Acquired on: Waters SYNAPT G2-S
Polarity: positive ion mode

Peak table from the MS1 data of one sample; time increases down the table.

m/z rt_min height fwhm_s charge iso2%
677.387 12.23 6.1e2 13 - -
708.411 12.29 1.1e3 16 - -
478.290 12.29 1.1e3 11 - -
567.297 12.29 9.8e2 25 - -
641.349 12.29 9.1e2 13 - -
443.596 12.29 7.8e2 18 - -
570.801 12.29 7.0e2 13 - -
548.342 12.32 1.2e3 6 - -
547.338 12.32 1.1e3 13 - -
492.632 12.32 1.1e3 11 3 -
481.614 12.32 7.6e2 13 - -
177.127 12.32 5.9e2 15 - -
507.306 12.35 1.0e3 9 3 -
507.770 12.35 9.5e2 18 2 -
568.855 12.35 8.9e2 8 2 -
539.804 12.35 7.4e2 14 - -
663.359 12.35 7.4e2 14 2 -
570.358 12.35 7.2e2 9 2 -
492.962 12.35 6.9e2 12 - -
614.827 12.35 6.3e2 8 - -
529.781 12.39 1.1e3 9 - -
708.912 12.39 8.1e2 8 - -
501.634 12.39 8.0e2 8 3 -
677.893 12.39 7.5e2 14 - -
589.312 12.39 6.4e2 16 - -
498.643 12.39 6.2e2 11 - -
708.417 12.40 1.2e3 10 2 -
551.798 12.40 1.2e3 4 - -
254.211 12.40 1.1e3 4 - -
437.259 12.40 8.8e2 8 - -
233.162 12.42 6.8e2 4 - -
494.273 12.42 6.2e2 3 - -
730.429 12.43 7.8e2 6 - -
611.320 12.43 7.1e2 3 - -
574.316 12.43 6.0e2 13 - -
589.813 12.43 6.0e2 5 - -
551.793 12.43 1.2e3 4 - -
524.302 12.43 1.1e3 3 - -
527.661 12.43 6.8e2 3 - -
568.831 12.43 6.8e2 2 - -
357.273 12.43 6.1e2 7 - -
642.885 12.43 6.0e2 10 - -
573.801 12.44 6.5e2 4 - -
657.880 12.44 6.4e2 7 - -
508.265 12.44 1.2e3 3 - -
515.788 12.44 1.2e3 4 - -
547.329 12.44 8.0e2 4 - -
592.374 12.44 6.6e2 4 - -
537.801 12.45 1.2e3 4 - -
647.859 12.45 1.1e3 6 - -
678.882 12.45 8.4e2 1 - -
599.358 12.45 6.9e2 3 - -
509.804 12.45 6.0e2 20 - -
523.806 12.45 1.1e3 5 - -
508.271 12.45 1.0e3 3 - -
657.386 12.45 9.2e2 3 - -
686.410 12.45 6.7e2 5 - -
469.831 12.45 6.3e2 4 - -
515.294 12.46 7.0e2 4 - -
530.787 12.46 6.8e2 12 - -
540.324 12.46 6.0e2 8 - -
198.149 12.49 6.5e2 4 - -
573.809 12.50 9.3e2 9 - -
510.885 12.50 8.9e2 3 - -
130.123 12.50 6.3e2 6 - -
537.297 12.50 8.3e2 6 - -
538.792 12.50 7.3e2 3 1 -
595.817 12.50 6.8e2 6 - -
643.908 12.50 6.2e2 4 - -
629.391 12.50 6.0e2 1 - -
627.350 12.51 1.1e3 10 - -
613.357 12.51 7.6e2 4 - -
634.870 12.51 9.7e2 2 - -
526.369 12.51 9.2e2 2 - -
552.790 12.51 6.0e2 6 - -
700.901 12.52 1.2e3 5 1 -
248.162 12.52 8.0e2 6 - -
152.107 12.52 6.8e2 6 - -
524.297 12.52 1.0e3 2 - -
545.321 12.52 7.3e2 2 - -
722.418 12.53 7.1e2 3 - -
576.832 12.53 6.6e2 2 - -
597.847 12.54 9.6e2 1 - -
701.411 12.54 7.1e2 1 - -
561.316 12.54 6.1e2 3 - -
553.296 12.54 6.0e2 8 - -
607.366 12.54 7.6e2 2 - -
516.288 12.54 7.3e2 4 1 -
537.303 12.54 6.3e2 1 - -
627.360 12.54 6.2e2 2 - -
545.814 12.54 1.2e3 4 - -
650.899 12.55 7.0e2 2 - -
568.333 12.55 1.1e3 2 - -
515.782 12.55 7.6e2 5 - -
254.212 12.56 1.2e3 6 - -
665.412 12.56 1.0e3 3 2 -
672.406 12.56 8.6e2 9 - -
538.288 12.56 7.0e2 2 - -
627.857 12.56 6.7e2 2 - -
562.337 12.56 9.6e2 1 - -
